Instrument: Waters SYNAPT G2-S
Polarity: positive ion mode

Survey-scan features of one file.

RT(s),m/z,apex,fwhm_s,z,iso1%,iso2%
408,261.182,9.3e2,70,-,-,-
408,407.236,8.2e2,41,-,-,-
408,405.184,7.7e2,33,-,-,-
408,177.162,7.1e2,74,-,-,-
413,263.124,2.7e3,29,-,-,-
413,507.213,2.6e3,25,-,-,-
413,301.176,2.5e3,25,-,-,-
413,375.173,2.5e3,17,-,-,-
413,325.196,2.5e3,34,-,-,-
413,251.198,2.4e3,20,-,-,-
413,277.176,1.9e3,42,-,-,-
413,337.196,1.7e3,44,-,-,-
413,461.171,1.7e3,37,-,-,-
413,377.189,1.6e3,61,-,-,-
413,419.236,1.5e3,20,-,-,-
413,377.226,1.5e3,53,-,-,-
413,379.206,1.4e3,70,-,-,-
413,389.188,1.1e3,54,-,-,-
413,233.188,8.4e2,25,-,-,-
413,295.224,8.4e2,49,-,-,-
413,409.252,7.3e2,44,-,-,-
413,280.158,6.7e2,24,-,-,-
416,651.365,2.2e3,24,-,-,-
416,249.183,1.9e3,81,-,-,-
421,201.162,2.2e3,32,-,-,-
421,457.175,1.7e3,22,-,-,-
421,165.090,1.6e3,42,-,-,-
421,213.144,1.5e3,29,-,-,-
421,291.192,1.4e3,75,-,-,-
421,227.177,1.2e3,25,-,-,-
421,229.193,4.4e2,20,-,-,-
425,517.234,1.9e3,29,-,-,-
425,321.203,7.5e2,29,-,-,-
425,263.198,6.8e2,25,-,-,-
425,243.209,6.1e2,32,-,-,-
425,235.204,5.9e2,33,-,-,-
425,339.211,5.2e2,41,-,-,-
430,467.219,2.1e3,37,-,-,-
430,227.126,1.5e3,37,-,-,-
430,217.193,8.8e2,28,-,-,-
430,495.216,7.9e2,54,-,-,-
430,437.205,5.7e2,17,-,-,-
433,395.163,2.7e3,17,-,-,-
433,455.257,1.9e3,24,-,-,-
433,369.220,1.5e3,45,-,-,-
433,267.192,1.3e3,33,-,-,-
433,283.149,1.1e3,49,-,-,-
433,319.224,8.8e2,29,-,-,-
437,295.186,8.2e2,15,-,-,-
437,439.226,6.6e2,24,-,-,-
437,144.991,4.0e2,43,-,-,-
437,371.178,3.4e2,36,-,-,-
441,240.230,1.8e3,16,-,-,-
441,346.201,8.5e2,40,-,-,-
441,343.184,3.7e2,36,-,-,-
445,489.241,2.7e3,20,-,-,-
445,465.203,2.5e3,50,-,-,-
445,319.187,2.1e3,20,-,-,-
445,368.275,8.8e2,16,-,-,-
445,483.249,6.1e2,25,-,-,-
450,268.262,1.3e3,16,-,-,-
450,465.276,6.1e2,23,-,-,-
450,140.993,5.8e2,68,-,-,-
450,419.202,5.3e2,23,-,-,-
450,457.273,4.6e2,20,-,-,-
453,497.266,2.4e3,20,-,-,-
453,505.272,8.5e2,25,-,-,-
453,464.278,6.4e2,36,-,-,-
453,531.250,6.2e2,20,-,-,-
453,519.249,4.3e2,36,-,-,-
453,321.238,3.6e2,25,-,-,-
453,138.979,3.4e2,64,-,-,-
453,359.217,2.5e2,40,-,-,-
453,361.197,2.3e2,64,-,-,-
458,251.125,1.3e3,15,-,-,-
458,575.274,2.6e2,20,-,-,-
458,396.240,2.5e2,23,-,-,-
458,207.107,2.4e2,43,-,-,-
458,293.175,2.0e2,40,-,-,-
458,310.195,1.7e2,44,-,-,-
461,293.203,1.5e3,25,-,-,-
461,371.160,5.7e2,48,-,-,-
461,339.248,4.8e2,23,-,-,-
461,397.252,4.2e2,25,-,-,-
461,287.096,2.9e2,36,-,-,-
461,195.086,2.4e2,56,-,-,-
465,350.250,2.6e3,32,1,28,-
465,367.205,1.8e3,20,-,-,-
465,280.093,3.6e2,28,-,-,-
465,101.957,3.3e2,76,-,-,-
470,132.054,4.7e2,121,-,-,-
470,317.115,4.7e2,28,-,-,-
470,447.271,2.6e2,25,-,-,-
473,115.963,2.3e3,136,-,-,-
473,282.276,6.6e2,28,-,-,-
473,429.230,3.1e2,48,-,-,-
473,101.964,3.0e2,40,-,-,-
473,133.929,2.5e2,56,-,-,-
473,271.149,1.9e2,28,-,-,-
473,228.231,1.4e2,24,-,-,-
478,268.261,1.7e3,28,-,-,-
478,279.229,4.0e2,16,-,-,-
478,663.328,3.8e2,16,-,-,-
478,174.127,3.6e2,56,-,-,-
478,149.081,3.2e2,44,-,-,-
478,100.013,2.5e2,23,-,-,-
481,337.232,2.5e3,24,-,-,-
481,345.200,1.8e3,20,-,-,-
481,286.307,8.2e2,49,-,-,-
481,245.149,6.8e2,24,-,-,-
481,293.208,6.3e2,23,-,-,-
481,323.213,3.2e2,28,-,-,-
481,215.888,2.9e2,56,-,-,-
486,351.210,9.8e2,15,-,-,-
486,323.157,8.4e2,15,-,-,-
486,149.059,4.2e2,28,-,-,-
486,268.298,3.3e2,24,-,-,-
486,182.057,2.1e2,15,-,-,-
486,125.070,2.1e2,44,-,-,-
489,230.142,3.8e2,15,-,-,-
489,142.983,2.9e2,40,-,-,-
489,116.961,2.7e2,51,-,-,-
489,186.185,1.8e2,28,-,-,-
493,117.959,1.1e3,133,-,-,-
493,100.509,9.7e2,101,-,-,-
493,367.241,4.0e2,41,-,-,-
493,181.070,3.7e2,77,-,-,-
493,119.087,2.8e2,56,-,-,-
493,166.083,2.6e2,33,-,-,-
498,436.340,1.0e3,36,-,-,-
498,249.181,1.0e3,33,-,-,-
498,140.988,3.5e2,31,-,-,-
498,216.126,2.2e2,23,-,-,-
501,141.982,2.3e3,150,-,-,-
501,249.180,8.9e2,28,-,-,-
501,329.206,8.4e2,48,-,-,-
501,227.199,5.0e2,16,-,-,-
501,134.067,3.4e2,33,-,-,-
501,163.098,2.1e2,28,-,-,-
501,130.064,2.0e2,36,-,-,-
506,614.348,1.3e3,13,2,48,-
506,636.862,1.3e3,16,-,-,-
506,534.630,7.9e2,12,3,92,-
506,319.222,4.8e2,53,-,-,-
506,505.281,4.6e2,23,3,68,-
506,118.966,2.1e2,31,-,-,-
509,385.174,1.5e3,36,1,22,-
509,287.195,1.4e3,25,-,-,-
509,658.879,1.2e3,16,-,-,-
509,101.963,2.8e2,28,-,-,-
509,145.953,2.8e2,53,-,-,-
509,161.095,2.6e2,33,-,-,-
514,263.196,9.2e2,25,-,-,-
514,143.958,5.2e2,149,-,-,-
514,383.304,3.7e2,28,-,-,-
514,123.091,3.4e2,68,-,-,-
514,138.102,2.7e2,28,-,-,-
514,104.070,1.8e2,25,-,-,-
517,124.964,1.8e3,113,-,-,-
517,360.359,9.3e2,20,-,-,-
521,269.206,2.3e3,20,-,-,-
521,133.062,2.0e3,133,-,-,-
521,313.232,1.9e3,15,-,-,-
526,520.311,2.6e3,13,-,-,-
526,279.191,1.5e3,20,-,-,-
526,383.179,7.5e2,17,-,-,-
526,165.990,7.5e2,89,-,-,-
526,126.959,7.4e2,70,-,-,-
526,317.206,7.3e2,17,-,-,-
526,615.341,7.2e2,28,-,-,-
526,623.371,5.8e2,17,-,-,-
526,311.195,5.2e2,20,-,-,-
526,143.980,4.0e2,63,-,-,-
526,243.882,3.9e2,68,-,-,-
526,133.974,3.4e2,100,-,-,-
529,639.371,2.4e3,17,1,39,-
529,149.022,1.7e3,17,-,-,-
534,277.211,1.2e3,25,-,-,-
534,647.364,9.3e2,28,-,-,-
534,102.954,5.7e2,84,-,-,-
537,672.390,9.6e2,25,-,-,-
537,804.466,5.9e2,21,-,-,-
546,345.235,1.8e3,24,-,-,-
546,550.426,1.8e3,25,-,-,-
546,321.238,7.9e2,20,-,-,-
546,311.122,6.0e2,89,-,-,-
549,399.210,1.3e3,17,1,23,-
549,230.245,5.4e2,45,-,-,-
549,402.353,4.9e2,257,-,-,-
549,284.811,4.1e2,44,-,-,-
554,350.263,1.7e3,28,-,-,-
554,309.200,1.3e3,33,-,-,-
554,174.088,6.5e2,60,-,-,-
554,307.221,6.1e2,25,-,-,-
554,329.203,5.0e2,28,-,-,-
558,305.242,1.4e3,21,-,-,-
558,399.268,1.3e3,17,-,-,-
558,443.294,1.2e3,28,-,-,-
558,487.319,9.9e2,17,-,-,-
558,389.261,8.1e2,20,-,-,-
